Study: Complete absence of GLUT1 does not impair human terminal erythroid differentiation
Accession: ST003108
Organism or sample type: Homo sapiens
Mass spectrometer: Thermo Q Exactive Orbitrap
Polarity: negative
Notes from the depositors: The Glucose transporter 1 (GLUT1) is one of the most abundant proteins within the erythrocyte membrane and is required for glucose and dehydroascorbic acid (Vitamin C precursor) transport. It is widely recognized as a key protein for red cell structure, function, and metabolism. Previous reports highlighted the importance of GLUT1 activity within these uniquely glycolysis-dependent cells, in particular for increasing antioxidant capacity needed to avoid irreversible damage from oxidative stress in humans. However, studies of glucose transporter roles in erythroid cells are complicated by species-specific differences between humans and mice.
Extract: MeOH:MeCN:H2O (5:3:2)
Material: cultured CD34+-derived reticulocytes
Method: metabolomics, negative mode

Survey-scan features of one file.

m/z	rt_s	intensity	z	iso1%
581.1334	38	6.7e4	-	-
433.0211	38	5.6e4	-	-
579.1744	38	4.8e4	-	-
136.0062	38	4.8e4	-	-
529.0014	38	4.7e4	-	-
543.0173	38	4.4e4	-	-
633.1470	38	4.2e4	-	-
537.0717	38	3.6e4	-	-
195.0376	38	2.4e4	-	-
172.0216	38	6.6e4	-	-
499.0743	38	6.4e4	-	-
171.1015	38	6.4e4	-	-
475.0296	38	5.8e4	-	-
347.0746	38	5.7e4	-	-
649.1202	38	5.6e4	-	-
567.0615	38	5.6e4	-	-
198.0486	38	5.6e4	-	-
393.0272	38	5.5e4	-	-
115.0385	38	5.5e4	-	-
553.0458	38	5.4e4	-	-
523.0559	38	4.7e4	-	-
476.9877	38	4.6e4	-	-
73.0278	38	4.0e4	-	-
501.0324	38	3.9e4	-	-
238.9932	38	3.8e4	-	-
551.0881	38	3.5e4	-	-
188.0198	38	3.1e4	-	-
544.9757	38	2.9e4	-	-
525.0144	38	2.8e4	-	-
473.0010	38	2.7e4	-	-
115.0749	38	2.5e4	-	-
530.9603	38	2.3e4	-	-
366.9366	38	1.9e4	-	-
342.8537	38	1.6e4	-	-
182.0423	38	4.4e4	-	-
282.9365	38	4.2e4	-	-
364.9396	38	3.8e4	-	-
258.0561	38	3.8e4	-	-
222.0976	39	3.6e4	-	-
222.0490	39	3.0e4	-	-
